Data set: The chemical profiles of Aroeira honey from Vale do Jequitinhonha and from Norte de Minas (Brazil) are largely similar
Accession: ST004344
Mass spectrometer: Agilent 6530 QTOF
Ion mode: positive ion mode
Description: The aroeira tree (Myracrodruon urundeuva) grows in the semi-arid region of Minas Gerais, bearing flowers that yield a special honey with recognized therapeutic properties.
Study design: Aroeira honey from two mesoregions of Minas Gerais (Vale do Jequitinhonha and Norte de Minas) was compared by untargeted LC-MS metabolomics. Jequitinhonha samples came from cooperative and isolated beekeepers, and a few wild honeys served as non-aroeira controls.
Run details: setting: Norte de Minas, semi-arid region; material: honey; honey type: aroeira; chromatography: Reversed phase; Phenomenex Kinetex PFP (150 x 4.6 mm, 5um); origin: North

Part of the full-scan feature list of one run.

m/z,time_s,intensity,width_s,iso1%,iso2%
122.127,651,1.1e3,5,-,-
159.086,651,1.0e3,6,-,-
649.268,651,2.4e3,4,60,-
127.073,651,1.2e3,68,-,-
241.140,651,1.1e3,7,-,-
144.102,651,1.0e3,13,-,-
160.113,651,1.0e3,3,-,-
217.105,651,1.0e3,5,-,-
225.111,651,9.7e2,10,-,-
271.115,652,2.0e3,9,-,-
319.116,652,1.5e3,4,-,-
159.118,652,1.1e3,8,-,-
399.147,652,1.1e3,13,-,-
297.130,652,1.1e3,7,-,-
348.128,652,1.4e3,14,-,-
285.126,652,1.1e3,5,-,-
125.096,652,9.7e2,12,-,-
195.101,653,1.4e3,6,-,-
257.069,653,1.2e3,4,-,-
317.115,653,1.1e3,6,-,-
363.111,653,1.1e3,8,-,-
153.093,653,9.8e2,6,-,-
263.086,653,9.6e2,12,-,-
335.101,654,2.4e3,4,-,-
277.107,654,1.9e3,4,-,-
265.105,654,1.8e3,5,-,-
345.155,654,1.7e3,9,-,-
439.185,654,1.5e3,6,-,-
126.968,654,1.3e3,14,-,-
325.214,654,1.2e3,6,-,-
350.102,654,1.1e3,11,-,-
365.119,654,2.6e3,2,-,-
175.007,654,2.4e3,4,-,-
241.107,654,2.1e3,6,-,-
253.104,654,2.1e3,4,-,-
109.076,654,1.4e3,3,-,-
352.213,654,1.2e3,6,-,-
109.029,654,1.2e3,14,-,-
216.981,654,1.2e3,10,-,-
309.125,654,1.1e3,4,-,-
122.129,654,1.1e3,4,-,-
200.057,654,9.6e2,5,-,-
334.156,655,1.9e3,6,-,-
409.180,655,1.7e3,7,-,-
198.126,655,1.0e3,4,-,-
361.144,655,1.0e3,3,-,-
111.088,655,9.8e2,11,-,-
269.070,655,1.0e3,4,-,-
110.070,655,9.5e2,6,-,-
167.106,656,1.6e3,7,-,-
268.066,656,1.5e3,3,-,-
363.169,656,1.2e3,7,-,-
477.826,656,9.9e2,8,-,-
446.798,656,9.1e2,33,-,-
613.340,656,3.7e3,5,40,-
347.204,656,2.9e3,16,35,-
318.164,656,2.2e3,6,-,-
504.303,656,1.3e3,4,-,-
193.050,656,1.1e3,6,-,-
284.094,656,9.9e2,5,-,-
127.039,656,9.2e2,8,-,-
369.154,657,2.0e3,5,-,-
264.131,657,9.2e2,4,-,-
262.107,657,1.8e3,3,-,-
112.957,657,1.2e3,8,-,-
118.066,657,1.0e3,11,-,-
203.109,657,9.4e2,6,-,-
327.146,658,2.0e3,8,-,-
201.122,658,1.5e3,7,-,-
427.101,658,1.5e3,13,-,-
174.055,658,1.3e3,3,-,-
401.176,658,1.2e3,8,-,-
227.110,658,1.1e3,4,-,-
161.096,658,1.0e3,8,-,-
245.118,658,1.8e3,4,-,-
293.131,658,1.6e3,6,-,-
279.160,658,1.4e3,34,-,-
365.108,658,1.4e3,6,-,-
150.121,658,1.2e3,7,-,-
219.101,658,1.2e3,4,-,-
147.079,658,1.2e3,9,-,-
144.045,658,1.1e3,11,-,-
284.127,658,1.0e3,4,-,-
409.087,658,1.0e3,6,-,-
309.127,658,1.0e3,4,-,-
319.085,659,3.4e3,5,21,-
371.168,659,2.3e3,8,-,-
344.136,659,1.4e3,5,-,-
265.022,659,1.3e3,12,-,-
205.086,659,1.2e3,5,-,-
197.117,659,1.2e3,5,-,-
361.149,659,1.0e3,4,-,-
175.114,659,9.4e2,11,-,-
179.106,659,9.2e2,6,-,-
360.116,659,9.2e2,4,-,-
325.105,659,2.6e3,5,-,-
295.188,659,2.0e3,6,-,-
241.069,659,1.2e3,4,-,-
119.088,659,1.1e3,3,-,-
283.116,659,1.1e3,10,-,-
261.046,659,9.5e2,6,-,-
137.964,660,1.1e3,7,-,-
187.086,660,9.7e2,5,-,-
289.185,660,9.5e2,5,-,-
313.179,660,1.1e3,11,-,-
311.144,660,1.1e3,4,-,-
217.047,660,9.7e2,6,-,-
321.131,661,2.6e3,5,-,-
100.933,661,1.6e3,14,-,-
317.119,661,1.6e3,10,-,-
475.326,661,1.3e3,5,-,-
188.070,661,9.4e2,4,-,-
649.270,661,1.4e3,4,58,-
276.196,661,1.4e3,11,-,-
355.172,662,2.4e3,4,-,-
234.148,662,1.0e3,15,-,-
194.116,662,1.0e3,4,-,-
281.134,662,9.5e2,9,-,-
348.088,662,1.4e3,21,-,-
405.172,662,1.2e3,8,-,-
289.126,662,1.2e3,9,-,-
165.054,662,1.1e3,9,-,-
152.980,662,1.0e3,4,-,-
143.061,662,9.9e2,5,-,-
247.130,663,1.9e3,6,-,-
201.125,663,1.2e3,9,-,-
369.061,663,1.2e3,6,-,-
308.089,663,1.3e3,15,-,-
134.893,663,1.2e3,11,-,-
323.140,664,2.7e3,3,31,-
252.093,664,2.5e3,6,32,-
329.173,664,2.2e3,35,-,-
136.112,664,1.4e3,16,-,-
275.092,664,1.1e3,8,-,-
496.275,664,2.4e3,5,-,-
549.186,664,2.0e3,3,-,-
149.059,664,2.0e3,10,-,-
344.150,664,1.3e3,10,-,-
217.108,664,1.1e3,16,-,-
153.129,665,3.4e3,5,-,-
245.090,665,1.5e3,5,-,-
227.121,665,1.5e3,8,-,-
539.157,665,1.3e3,5,-,-
519.147,665,1.2e3,4,-,-
158.997,665,1.2e3,5,-,-
471.239,665,1.1e3,3,-,-
274.174,665,1.9e3,5,-,-
122.131,665,1.1e3,8,-,-
228.063,665,1.0e3,2,-,-
397.141,666,3.2e3,5,28,-
159.085,666,1.3e3,13,-,-
287.147,666,1.9e3,18,-,-
109.073,666,1.6e3,9,-,-
348.122,666,1.4e3,20,-,-
265.025,666,1.4e3,8,-,-
201.079,666,1.4e3,5,-,-
403.129,666,1.1e3,8,-,-
391.128,666,9.4e2,5,-,-
164.930,666,9.2e2,9,-,-
345.153,667,2.0e3,9,-,-
327.145,667,1.4e3,9,-,-
309.132,667,1.4e3,3,-,-
201.122,667,1.4e3,7,-,-
128.143,667,1.0e3,26,-,-
407.128,667,9.4e2,7,-,-
247.085,668,2.0e3,7,-,-
285.131,668,1.9e3,5,-,-
348.086,668,1.4e3,10,-,-
305.099,668,1.1e3,6,-,-
473.827,668,9.2e2,20,-,-
333.157,669,2.4e3,4,-,-
149.095,669,1.4e3,14,-,-
305.160,669,1.0e3,9,-,-
163.072,669,9.7e2,4,-,-
368.070,669,9.4e2,15,-,-
420.202,669,1.4e3,6,-,-
162.056,669,1.2e3,7,-,-
146.061,669,1.2e3,9,-,-
179.069,669,1.1e3,7,-,-
120.046,669,9.6e2,12,-,-
186.119,670,1.5e3,7,-,-
234.149,670,1.5e3,4,-,-
217.050,670,1.4e3,7,-,-
300.197,670,1.3e3,4,-,-
120.954,670,1.2e3,18,-,-
289.131,670,9.7e2,6,-,-
401.177,670,9.7e2,4,-,-
167.034,670,9.6e2,4,-,-
249.147,670,9.6e2,9,-,-
657.368,670,3.0e3,4,30,-
151.112,670,1.9e3,6,-,-
393.190,670,1.6e3,8,-,-
116.931,670,1.5e3,6,-,-
126.968,670,1.3e3,4,-,-
348.163,670,1.1e3,6,-,-
112.972,670,1.0e3,6,-,-
683.326,671,3.5e3,4,39,-
340.178,671,3.0e3,5,34,-
444.246,671,1.5e3,5,-,-
186.149,671,1.2e3,26,-,-
